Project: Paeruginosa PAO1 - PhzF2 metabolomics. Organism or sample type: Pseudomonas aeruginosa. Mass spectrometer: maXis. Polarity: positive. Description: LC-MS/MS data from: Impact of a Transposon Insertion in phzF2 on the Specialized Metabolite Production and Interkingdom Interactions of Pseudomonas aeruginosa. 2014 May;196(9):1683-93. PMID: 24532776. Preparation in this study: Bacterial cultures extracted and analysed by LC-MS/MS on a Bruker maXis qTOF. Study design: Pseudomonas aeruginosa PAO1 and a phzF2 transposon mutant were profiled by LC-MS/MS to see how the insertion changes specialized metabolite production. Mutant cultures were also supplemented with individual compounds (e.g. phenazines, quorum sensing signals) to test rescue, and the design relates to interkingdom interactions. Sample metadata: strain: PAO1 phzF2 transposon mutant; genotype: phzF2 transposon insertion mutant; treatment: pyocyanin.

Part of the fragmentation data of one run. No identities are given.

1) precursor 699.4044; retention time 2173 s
```text
- (147.063 25)
- (149.046 48)
- (221.089 37)
- (223.064 379)
- (224.065 70)
- (225.043 119)
- (226.952 182)
- (239.095 29)
- (266.997 63)
- (281.053 121)
- (282.053 27)
- (285.009 71)
- (294.939 47)
- (297.083 193)
- (298.085 33)
- (299.063 238)
- (300.065 49)
- (315.107 64)
- (341.019 143)
- (355.071 999)
- (356.071 302)
- (357.070 40)
- (359.030 293)
- (360.030 52)
- (361.028 30)
- (371.102 442)
- (372.101 117)
- (373.082 51)
- (407.276 80)
- (429.089 278)
- (430.089 94)
- (431.090 56)
- (445.121 88)
- (446.124 49)
- (503.245 32)
- (699.395 342)
```

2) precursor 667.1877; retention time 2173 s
```text
- (121.017 52)
- (147.068 132)
- (149.044 112)
- (167.057 168)
- (207.033 70)
- (221.085 117)
- (223.067 61)
- (225.043 240)
- (226.954 128)
- (227.955 50)
- (239.095 240)
- (267.001 58)
- (281.050 150)
- (285.013 150)
- (286.009 69)
- (299.063 146)
- (300.063 60)
- (308.287 60)
- (308.907 49)
- (341.019 256)
- (342.017 74)
- (343.021 96)
- (355.068 393)
- (356.072 81)
- (357.069 99)
- (359.029 999)
- (360.030 267)
- (361.031 139)
- (362.025 47)
- (362.923 112)
- (373.085 50)
- (400.985 56)
- (418.995 69)
- (429.091 280)
- (430.090 168)
- (431.082 106)
```

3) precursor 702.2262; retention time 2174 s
```text
- (149.046 69)
- (167.055 52)
- (207.034 38)
- (223.064 396)
- (224.064 91)
- (225.044 63)
- (226.952 126)
- (267.000 38)
- (281.051 120)
- (282.052 51)
- (285.011 63)
- (297.084 228)
- (298.083 43)
- (299.062 289)
- (300.062 67)
- (301.059 49)
- (341.019 119)
- (355.071 999)
- (356.070 404)
- (357.069 187)
- (359.030 267)
- (360.030 70)
- (361.030 40)
- (371.101 363)
- (372.104 119)
- (373.095 116)
- (407.275 92)
- (429.089 275)
- (430.088 124)
- (431.087 85)
- (445.121 91)
- (447.116 41)
- (503.247 50)
- (553.333 35)
- (699.391 195)
- (700.396 113)
```

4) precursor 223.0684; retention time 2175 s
```text
- (135.014 79)
- (136.987 87)
- (137.006 94)
- (149.023 72)
- (151.020 79)
- (162.970 49)
- (164.983 109)
- (169.037 83)
- (180.978 75)
- (189.022 75)
- (191.003 366)
- (192.002 204)
- (193.990 79)
- (196.974 60)
- (199.987 75)
- (207.035 155)
- (208.033 151)
- (209.012 999)
- (210.013 241)
- (211.015 64)
- (213.000 64)
```

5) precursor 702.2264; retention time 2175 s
```text
- (149.045 66)
- (167.057 77)
- (223.063 370)
- (224.064 81)
- (225.046 59)
- (226.951 76)
- (239.092 46)
- (281.051 119)
- (282.051 38)
- (285.010 76)
- (297.083 193)
- (299.062 262)
- (300.062 105)
- (315.104 81)
- (341.018 131)
- (342.020 62)
- (355.070 999)
- (356.072 315)
- (357.068 214)
- (358.067 50)
- (359.030 298)
- (360.029 134)
- (361.025 63)
- (371.101 455)
- (372.101 141)
- (373.096 95)
- (407.278 83)
- (408.280 35)
- (429.087 318)
- (430.089 142)
- (431.086 106)
- (445.118 103)
- (503.247 53)
- (553.334 60)
- (699.395 307)
- (700.397 139)
```

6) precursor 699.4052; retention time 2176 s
```text
- (149.045 60)
- (158.964 47)
- (167.054 39)
- (223.063 560)
- (224.069 53)
- (225.043 108)
- (226.951 114)
- (239.092 48)
- (267.001 51)
- (281.050 124)
- (282.051 46)
- (285.011 78)
- (297.083 222)
- (298.082 38)
- (299.062 285)
- (300.063 87)
- (315.104 149)
- (341.016 126)
- (355.071 999)
- (356.069 219)
- (357.071 72)
- (359.028 303)
- (360.028 67)
- (371.102 382)
- (372.102 108)
- (373.087 36)
- (407.277 203)
- (408.282 47)
- (416.043 29)
- (429.089 421)
- (430.091 81)
- (431.089 42)
- (445.120 83)
- (446.115 35)
- (503.248 87)
- (553.335 43)
```

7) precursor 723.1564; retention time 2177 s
```text
- (133.090 51)
- (149.096 51)
- (223.064 54)
- (242.920 51)
- (244.917 51)
- (247.200 78)
- (430.910 62)
- (525.230 999)
- (526.228 311)
- (527.231 48)
- (543.245 56)
- (721.380 273)
- (721.488 43)
```

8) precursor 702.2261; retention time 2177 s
```text
- (149.046 84)
- (167.055 60)
- (223.064 485)
- (224.063 112)
- (225.047 77)
- (226.953 77)
- (267.000 42)
- (281.052 124)
- (282.056 45)
- (285.010 125)
- (297.083 231)
- (298.083 90)
- (299.063 294)
- (300.063 74)
- (315.105 60)
- (341.021 140)
- (342.020 62)
- (355.070 999)
- (356.070 325)
- (357.068 254)
- (358.065 47)
- (359.029 378)
- (360.031 76)
- (361.029 45)
- (371.101 538)
- (372.102 174)
- (373.095 105)
- (407.278 138)
- (429.090 464)
- (430.090 114)
- (431.092 64)
- (445.119 108)
- (446.124 64)
- (503.246 86)
- (699.391 411)
- (700.398 171)
```

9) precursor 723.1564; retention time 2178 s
```text
- (177.115 99)
- (178.117 56)
- (226.952 86)
- (233.113 43)
- (242.933 56)
- (251.050 74)
- (270.990 51)
- (289.244 48)
- (336.938 56)
- (337.244 53)
- (411.248 89)
- (517.060 51)
- (525.230 999)
- (526.229 310)
- (527.241 84)
- (687.236 51)
- (721.373 348)
- (721.493 38)
- (721.583 51)
```

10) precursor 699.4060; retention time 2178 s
```text
- (149.045 64)
- (167.055 29)
- (211.131 33)
- (223.064 273)
- (224.065 87)
- (225.043 72)
- (226.952 88)
- (239.094 28)
- (267.002 30)
- (281.051 104)
- (282.052 31)
- (285.010 95)
- (297.084 112)
- (298.083 50)
- (299.063 235)
- (300.065 47)
- (315.107 111)
- (341.018 108)
- (355.070 999)
- (356.073 192)
- (357.067 52)
- (359.028 253)
- (360.029 47)
- (371.101 351)
- (372.102 92)
- (373.090 30)
- (407.278 159)
- (408.280 77)
- (415.037 36)
- (429.089 292)
- (430.090 89)
- (445.120 113)
- (503.246 99)
- (504.249 25)
- (553.332 60)
- (554.335 30)
```

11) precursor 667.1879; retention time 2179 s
```text
- (147.066 89)
- (149.045 254)
- (158.964 75)
- (167.058 154)
- (207.037 128)
- (221.084 222)
- (223.082 107)
- (225.042 336)
- (226.044 65)
- (226.951 126)
- (239.096 126)
- (240.091 75)
- (241.090 75)
- (242.094 84)
- (281.054 124)
- (285.009 79)
- (287.010 84)
- (299.056 203)
- (300.064 79)
- (301.064 77)
- (341.018 376)
- (342.017 173)
- (343.018 103)
- (352.897 82)
- (355.071 364)
- (356.071 205)
- (357.071 77)
- (359.028 999)
- (360.032 362)
- (361.030 201)
- (391.310 70)
- (418.999 68)
- (429.087 460)
- (430.092 238)
- (431.089 203)
- (475.001 65)
```

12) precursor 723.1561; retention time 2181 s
```text
- (104.995 119)
- (133.078 108)
- (226.954 227)
- (233.110 114)
- (247.206 108)
- (251.052 79)
- (267.001 119)
- (275.241 119)
- (291.233 148)
- (309.210 108)
- (311.934 102)
- (315.189 119)
- (335.262 176)
- (337.928 96)
- (362.926 159)
- (379.170 91)
- (429.251 114)
- (472.906 119)
- (525.226 999)
- (526.225 415)
- (527.234 176)
- (721.375 755)
```

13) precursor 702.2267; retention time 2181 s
```text
- (149.045 62)
- (167.055 52)
- (223.063 450)
- (224.066 89)
- (225.045 71)
- (226.951 144)
- (266.999 56)
- (281.052 113)
- (285.009 92)
- (297.082 152)
- (298.084 46)
- (299.062 290)
- (300.063 92)
- (301.060 43)
- (315.105 43)
- (341.016 120)
- (342.019 48)
- (355.070 999)
- (356.071 359)
- (357.067 168)
- (358.067 49)
- (359.027 286)
- (360.030 69)
- (361.024 72)
- (371.101 373)
- (372.102 160)
- (373.096 100)
- (407.277 135)
- (429.087 298)
- (430.090 159)
- (431.085 115)
- (445.120 85)
- (503.248 53)
- (553.334 43)
- (699.391 281)
- (700.394 158)
```

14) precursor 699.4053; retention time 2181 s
```text
- (147.064 37)
- (149.046 81)
- (167.055 51)
- (223.064 347)
- (224.065 47)
- (225.044 94)
- (226.952 99)
- (266.998 49)
- (281.050 140)
- (285.009 123)
- (294.938 49)
- (297.084 184)
- (298.083 34)
- (299.061 366)
- (300.065 55)
- (301.057 28)
- (315.102 111)
- (341.018 147)
- (355.070 999)
- (356.069 320)
- (357.072 71)
- (359.028 373)
- (360.029 76)
- (361.024 37)
- (371.101 413)
- (372.100 97)
- (373.085 49)
- (407.276 167)
- (408.278 59)
- (429.088 385)
- (430.089 108)
- (431.089 38)
- (445.119 73)
- (503.247 63)
- (504.252 41)
- (553.340 76)
```

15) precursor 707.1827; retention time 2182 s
```text
- (149.043 88)
- (207.030 79)
- (223.064 351)
- (224.066 276)
- (225.062 212)
- (226.955 84)
- (281.052 215)
- (282.052 167)
- (283.049 117)
- (285.009 144)
- (297.080 117)
- (298.084 138)
- (299.067 142)
- (300.065 119)
- (301.056 157)
- (341.016 131)
- (342.017 133)
- (343.018 109)
- (355.070 708)
- (356.069 615)
- (357.068 999)
- (358.065 365)
- (359.027 125)
- (359.059 90)
- (360.029 257)
- (361.023 183)
- (362.026 91)
- (371.100 209)
- (372.101 183)
- (373.097 320)
- (374.098 178)
- (429.087 248)
- (430.088 223)
- (431.086 343)
- (432.088 106)
- (447.116 129)
```

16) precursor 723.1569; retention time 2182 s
```text
- (133.087 105)
- (177.112 111)
- (200.949 117)
- (226.947 267)
- (274.226 105)
- (280.168 105)
- (291.228 122)
- (317.208 105)
- (320.969 105)
- (356.074 117)
- (379.163 105)
- (403.223 117)
- (404.896 111)
- (409.279 105)
- (525.223 999)
- (526.230 605)
- (526.492 144)
- (527.232 72)
- (608.864 128)
- (706.486 105)
- (721.365 577)
```

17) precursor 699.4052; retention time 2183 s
```text
- (147.065 23)
- (149.045 67)
- (207.031 42)
- (221.085 22)
- (223.064 468)
- (224.064 88)
- (225.043 81)
- (226.044 26)
- (226.949 127)
- (239.095 31)
- (267.000 37)
- (281.051 173)
- (282.051 25)
- (285.008 82)
- (297.083 122)
- (298.083 56)
- (299.061 260)
- (300.060 30)
- (315.106 37)
- (341.016 91)
- (342.025 22)
- (355.069 999)
- (356.070 211)
- (357.067 33)
- (359.029 258)
- (360.027 67)
- (371.101 451)
- (372.100 62)
- (373.083 51)
- (407.275 100)
- (429.089 318)
- (430.087 90)
- (445.118 89)
- (446.121 69)
- (503.248 41)
- (553.332 37)
```

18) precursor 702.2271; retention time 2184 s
```text
- (149.044 51)
- (158.964 37)
- (167.056 33)
- (221.085 38)
- (223.064 437)
- (224.065 66)
- (225.045 81)
- (226.952 101)
- (239.096 53)
- (266.999 43)
- (281.051 121)
- (285.011 101)
- (286.007 29)
- (297.084 176)
- (298.082 40)
- (299.062 331)
- (300.063 70)
- (341.019 97)
- (342.017 39)
- (355.071 999)
- (356.071 301)
- (357.068 195)
- (359.029 250)
- (360.030 95)
- (361.026 51)
- (371.101 413)
- (372.102 194)
- (373.095 83)
- (407.277 47)
- (429.088 313)
- (430.090 129)
- (431.086 75)
- (445.120 117)
- (446.122 54)
- (699.393 92)
- (700.395 50)
```

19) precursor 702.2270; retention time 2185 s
```text
- (149.046 63)
- (167.056 48)
- (223.064 468)
- (224.064 71)
- (225.042 53)
- (226.951 75)
- (267.003 34)
- (281.053 140)
- (282.054 34)
- (285.010 115)
- (294.940 26)
- (297.084 173)
- (298.081 70)
- (299.063 296)
- (300.062 81)
- (301.058 39)
- (341.019 138)
- (342.020 33)
- (343.018 36)
- (355.071 999)
- (356.071 351)
- (357.070 146)
- (358.069 50)
- (359.029 330)
- (360.032 58)
- (361.030 65)
- (371.102 432)
- (372.102 156)
- (373.098 78)
- (429.089 285)
- (430.091 137)
- (431.088 90)
- (445.124 95)
- (446.121 51)
- (447.116 32)
- (699.396 80)
```

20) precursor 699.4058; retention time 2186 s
```text
- (149.046 49)
- (158.967 46)
- (167.056 62)
- (223.065 423)
- (224.065 89)
- (225.044 104)
- (226.952 135)
- (239.094 39)
- (267.001 43)
- (281.051 142)
- (282.055 32)
- (285.010 123)
- (286.010 31)
- (294.944 40)
- (297.083 254)
- (298.086 62)
- (299.063 266)
- (300.064 49)
- (341.019 101)
- (342.020 40)
- (355.071 999)
- (356.072 222)
- (357.069 44)
- (359.028 252)
- (360.030 104)
- (362.927 37)
- (371.103 362)
- (372.102 142)
- (407.273 46)
- (415.036 35)
- (416.046 31)
- (429.091 339)
- (430.091 82)
- (431.086 27)
- (445.122 102)
- (446.121 29)
```

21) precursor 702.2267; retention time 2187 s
```text
- (149.044 44)
- (167.055 31)
- (207.033 25)
- (223.064 371)
- (224.064 83)
- (225.045 65)
- (226.951 137)
- (266.998 24)
- (281.052 105)
- (282.053 24)
- (285.008 83)
- (294.938 23)
- (297.082 180)
- (298.083 59)
- (299.064 239)
- (300.063 63)
- (301.060 47)
- (341.018 117)
- (342.020 26)
- (355.071 999)
- (356.072 345)
- (357.068 149)
- (358.065 47)
- (359.030 235)
- (360.029 79)
- (361.027 47)
- (371.102 298)
- (372.103 132)
- (373.097 87)
- (429.089 304)
- (430.090 93)
- (431.091 75)
- (432.090 35)
- (445.119 61)
- (446.122 32)
- (447.114 22)
```

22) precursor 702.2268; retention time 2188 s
```text
- (149.045 82)
- (158.963 29)
- (167.056 48)
- (207.032 42)
- (223.064 498)
- (224.063 57)
- (225.049 43)
- (226.045 26)
- (226.951 109)
- (281.051 101)
- (282.052 46)
- (285.009 79)
- (286.008 31)
- (294.939 40)
- (297.082 166)
- (298.086 79)
- (299.062 275)
- (300.062 70)
- (301.057 51)
- (341.017 151)
- (342.020 47)
- (355.070 999)
- (356.071 334)
- (357.067 229)
- (358.070 43)
- (359.029 286)
- (360.029 110)
- (361.025 46)
- (371.101 330)
- (372.102 121)
- (373.092 77)
- (429.089 305)
- (430.088 138)
- (431.086 84)
- (445.121 75)
- (446.121 43)
```

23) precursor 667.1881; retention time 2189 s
```text
- (147.065 278)
- (149.045 253)
- (167.055 179)
- (207.033 154)
- (221.086 220)
- (222.083 83)
- (225.044 424)
- (226.040 102)
- (226.948 160)
- (239.096 286)
- (240.098 160)
- (256.954 80)
- (268.976 143)
- (281.053 121)
- (285.006 168)
- (294.940 96)
- (299.063 237)
- (300.059 99)
- (313.110 91)
- (341.017 495)
- (342.017 143)
- (343.025 113)
- (355.067 583)
- (356.070 308)
- (357.073 99)
- (358.069 96)
- (359.027 999)
- (360.028 421)
- (361.027 187)
- (373.082 96)
- (416.039 85)
- (418.989 140)
- (419.992 110)
- (429.089 666)
- (430.085 275)
- (430.911 80)
```

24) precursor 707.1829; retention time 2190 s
```text
- (147.064 63)
- (149.046 151)
- (223.063 399)
- (224.066 167)
- (225.060 118)
- (266.998 109)
- (269.001 59)
- (281.053 59)
- (282.051 103)
- (283.049 62)
- (286.012 62)
- (297.083 153)
- (298.088 92)
- (299.065 206)
- (300.066 116)
- (301.063 198)
- (341.017 98)
- (342.016 109)
- (343.019 102)
- (355.070 685)
- (356.071 619)
- (357.069 999)
- (358.069 290)
- (359.031 158)
- (360.028 167)
- (361.026 262)
- (362.029 66)
- (371.101 182)
- (372.099 199)
- (373.099 263)
- (374.095 103)
- (429.088 209)
- (430.088 148)
- (431.087 462)
- (445.122 81)
- (447.119 123)
```

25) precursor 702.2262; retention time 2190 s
```text
- (149.045 91)
- (167.055 30)
- (223.064 534)
- (224.064 106)
- (225.047 69)
- (226.952 123)
- (267.001 57)
- (281.052 168)
- (282.052 29)
- (283.047 40)
- (285.009 102)
- (297.083 187)
- (298.086 60)
- (299.063 326)
- (300.060 60)
- (301.060 31)
- (341.017 134)
- (342.019 53)
- (343.017 29)
- (355.070 999)
- (356.071 375)
- (357.069 196)
- (358.069 44)
- (359.029 272)
- (360.029 168)
- (361.027 70)
- (362.926 34)
- (371.101 433)
- (372.102 140)
- (373.096 112)
- (415.042 26)
- (429.089 357)
- (430.089 147)
- (431.086 82)
- (445.122 84)
- (446.122 46)
```

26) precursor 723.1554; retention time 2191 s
```text
- (133.085 714)
- (135.002 457)
- (158.964 599)
- (166.091 542)
- (175.096 571)
- (200.946 742)
- (226.955 999)
- (239.157 542)
- (273.223 628)
- (291.230 942)
- (294.930 628)
- (336.932 428)
- (337.934 542)
- (362.932 599)
- (404.907 571)
- (430.905 400)
- (437.194 571)
- (468.883 542)
- (525.221 599)
- (555.272 657)
```

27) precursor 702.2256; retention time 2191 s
```text
- (149.045 39)
- (167.056 33)
- (207.031 35)
- (223.064 504)
- (224.065 81)
- (225.047 67)
- (226.951 130)
- (239.095 41)
- (267.000 44)
- (281.051 102)
- (282.050 34)
- (283.049 26)
- (285.010 99)
- (297.083 178)
- (298.084 74)
- (299.063 285)
- (300.062 96)
- (301.058 44)
- (341.019 86)
- (342.018 40)
- (355.071 999)
- (356.070 391)
- (357.069 190)
- (358.067 28)
- (359.028 306)
- (360.028 117)
- (361.025 69)
- (371.100 489)
- (372.102 142)
- (373.092 72)
- (429.089 340)
- (430.089 176)
- (431.086 95)
- (445.118 112)
- (446.117 30)
- (447.116 40)
```

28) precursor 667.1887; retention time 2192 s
```text
- (147.066 124)
- (149.045 451)
- (150.046 150)
- (167.055 323)
- (207.032 398)
- (221.087 248)
- (222.084 225)
- (225.042 503)
- (226.046 131)
- (226.952 233)
- (239.097 631)
- (266.999 214)
- (268.987 150)
- (281.050 124)
- (285.009 447)
- (286.011 143)
- (299.059 409)
- (341.018 909)
- (342.018 285)
- (343.008 139)
- (344.018 120)
- (344.987 124)
- (355.069 789)
- (356.069 176)
- (357.068 176)
- (359.028 999)
- (360.030 496)
- (361.026 432)
- (362.020 113)
- (373.076 124)
- (400.979 131)
- (418.988 222)
- (420.996 199)
- (429.089 567)
- (430.090 308)
- (489.043 124)
```

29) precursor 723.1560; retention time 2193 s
```text
- (133.086 629)
- (135.007 703)
- (158.961 703)
- (159.965 703)
- (177.110 925)
- (179.123 814)
- (191.101 703)
- (192.113 740)
- (193.120 666)
- (199.130 777)
- (226.950 962)
- (264.929 777)
- (270.974 999)
- (291.235 814)
- (292.240 703)
- (362.924 703)
- (385.179 740)
- (388.206 703)
- (454.159 851)
```

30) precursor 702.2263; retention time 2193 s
```text
- (149.044 51)
- (167.055 30)
- (223.063 396)
- (224.063 61)
- (225.045 74)
- (226.952 104)
- (239.096 30)
- (267.000 38)
- (281.051 151)
- (282.051 31)
- (285.010 78)
- (294.939 28)
- (297.082 160)
- (298.082 45)
- (299.062 224)
- (300.063 85)
- (301.060 41)
- (341.018 81)
- (342.016 39)
- (355.070 999)
- (356.070 261)
- (357.068 168)
- (358.069 39)
- (359.028 185)
- (360.029 88)
- (361.026 52)
- (362.923 26)
- (371.100 306)
- (372.101 121)
- (373.096 65)
- (415.035 46)
- (429.088 267)
- (430.090 104)
- (431.086 77)
- (445.118 79)
- (446.120 33)
```

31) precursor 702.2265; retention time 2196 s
```text
- (147.065 31)
- (149.045 63)
- (167.056 37)
- (223.063 450)
- (224.066 68)
- (225.046 73)
- (226.952 153)
- (266.999 55)
- (281.051 101)
- (282.053 44)
- (285.009 92)
- (294.940 31)
- (297.082 173)
- (298.083 42)
- (299.062 280)
- (300.062 111)
- (301.060 30)
- (341.018 136)
- (342.020 33)
- (343.017 26)
- (355.070 999)
- (356.072 375)
- (357.067 188)
- (358.068 29)
- (359.029 285)
- (360.029 79)
- (361.026 32)
- (371.101 442)
- (372.102 153)
- (373.095 105)
- (429.088 292)
- (430.090 146)
- (431.088 85)
- (445.121 79)
- (446.119 46)
- (447.110 29)
```

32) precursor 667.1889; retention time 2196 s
```text
- (147.066 111)
- (149.045 190)
- (150.042 68)
- (151.045 81)
- (167.054 118)
- (207.030 92)
- (209.034 66)
- (221.086 133)
- (222.080 118)
- (223.058 68)
- (224.059 68)
- (225.044 155)
- (226.047 120)
- (226.949 98)
- (239.096 230)
- (240.103 83)
- (241.093 74)
- (268.976 66)
- (269.000 68)
- (281.052 142)
- (285.010 181)
- (286.011 68)
- (299.064 234)
- (301.051 70)
- (341.017 291)
- (342.021 151)
- (355.071 553)
- (356.075 135)
- (357.071 142)
- (359.028 999)
- (360.030 326)
- (361.026 188)
- (429.090 370)
- (430.089 168)
- (431.087 131)
- (432.089 116)
```

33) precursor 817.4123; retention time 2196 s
```text
- (71.094 280)
- (133.988 306)
- (178.103 333)
- (184.075 999)
- (226.953 386)
- (229.758 173)
- (270.974 373)
- (274.175 240)
- (377.198 187)
- (402.224 253)
- (406.968 266)
- (430.914 200)
- (471.487 266)
- (628.534 293)
- (629.529 213)
- (709.156 200)
- (815.700 187)
```

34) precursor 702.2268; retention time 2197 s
```text
- (149.045 50)
- (167.055 42)
- (223.063 467)
- (224.064 87)
- (225.046 54)
- (225.056 33)
- (226.951 115)
- (239.093 42)
- (281.051 163)
- (282.050 31)
- (285.009 69)
- (286.009 29)
- (294.941 29)
- (297.082 197)
- (298.081 38)
- (299.062 214)
- (300.060 81)
- (301.061 40)
- (341.018 112)
- (343.015 47)
- (355.070 999)
- (356.070 294)
- (357.067 170)
- (358.067 41)
- (359.028 329)
- (360.027 111)
- (362.926 34)
- (371.101 435)
- (372.101 177)
- (373.094 74)
- (374.083 37)
- (429.088 362)
- (430.088 174)
- (431.086 104)
- (445.120 121)
- (446.115 60)
```

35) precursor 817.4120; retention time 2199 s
```text
- (52.910 200)
- (132.103 200)
- (158.969 189)
- (178.095 210)
- (179.097 210)
- (184.075 999)
- (226.957 242)
- (270.982 358)
- (336.919 231)
- (377.201 263)
- (380.213 242)
- (402.215 200)
- (429.092 221)
- (441.205 158)
- (443.201 210)
- (474.948 179)
- (481.226 252)
- (524.825 231)
- (544.934 210)
- (603.340 189)
- (628.547 295)
- (683.436 137)
- (728.795 221)
- (815.512 189)
```

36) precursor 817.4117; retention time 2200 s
```text
- (176.970 159)
- (177.092 235)
- (184.075 999)
- (185.078 144)
- (226.952 212)
- (270.973 363)
- (506.308 166)
- (564.906 151)
- (628.555 106)
```

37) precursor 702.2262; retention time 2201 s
```text
- (149.045 88)
- (158.969 27)
- (167.054 62)
- (223.064 468)
- (224.065 95)
- (225.048 51)
- (226.952 127)
- (239.095 36)
- (266.997 68)
- (281.052 128)
- (282.052 43)
- (285.011 110)
- (286.011 37)
- (297.082 169)
- (298.083 50)
- (299.063 266)
- (300.062 65)
- (301.060 40)
- (341.017 98)
- (355.071 999)
- (356.071 356)
- (357.069 210)
- (358.072 58)
- (359.029 348)
- (360.030 76)
- (361.025 57)
- (371.102 467)
- (372.104 197)
- (373.092 105)
- (374.099 35)
- (429.089 319)
- (430.091 185)
- (431.088 72)
- (432.087 31)
- (445.121 116)
- (447.117 37)
```

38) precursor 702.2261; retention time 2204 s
```text
- (149.046 53)
- (158.964 24)
- (167.056 28)
- (223.065 332)
- (224.064 94)
- (225.045 106)
- (226.952 112)
- (267.000 42)
- (281.053 134)
- (282.053 32)
- (285.011 73)
- (286.012 37)
- (297.084 187)
- (298.086 47)
- (299.064 212)
- (300.064 48)
- (301.060 41)
- (341.019 126)
- (342.022 24)
- (355.072 999)
- (356.073 338)
- (357.070 147)
- (358.070 39)
- (359.031 221)
- (360.031 105)
- (361.028 30)
- (371.103 329)
- (372.103 137)
- (373.093 71)
- (374.098 29)
- (429.091 305)
- (430.092 129)
- (431.087 97)
- (432.086 29)
- (445.120 70)
- (446.125 28)
```

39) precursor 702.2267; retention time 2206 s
```text
- (147.064 29)
- (149.046 50)
- (167.056 34)
- (207.032 27)
- (223.065 292)
- (224.065 88)
- (225.046 67)
- (226.045 25)
- (226.952 132)
- (266.999 38)
- (281.053 103)
- (285.011 51)
- (287.007 28)
- (297.083 122)
- (298.085 58)
- (299.064 242)
- (300.064 62)
- (301.058 32)
- (341.019 105)
- (342.021 25)
- (355.071 999)
- (356.073 316)
- (357.069 193)
- (359.030 214)
- (360.029 90)
- (361.028 43)
- (362.928 38)
- (371.103 428)
- (372.103 95)
- (373.096 59)
- (429.089 354)
- (430.091 115)
- (431.089 68)
- (432.088 24)
- (445.121 72)
- (446.121 26)
```

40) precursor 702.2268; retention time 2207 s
```text
- (147.066 27)
- (149.045 61)
- (167.055 57)
- (223.064 556)
- (224.064 113)
- (225.044 74)
- (226.952 156)
- (266.997 42)
- (281.052 127)
- (282.051 46)
- (285.010 66)
- (297.083 185)
- (298.083 57)
- (299.063 262)
- (300.064 97)
- (301.060 49)
- (341.019 138)
- (355.070 999)
- (356.071 357)
- (357.066 217)
- (358.068 45)
- (359.029 369)
- (360.030 106)
- (361.026 50)
- (362.926 34)
- (371.102 438)
- (372.102 151)
- (373.093 87)
- (374.086 31)
- (415.039 28)
- (429.089 375)
- (430.089 130)
- (431.086 83)
- (445.121 100)
- (446.117 45)
- (447.118 38)
```
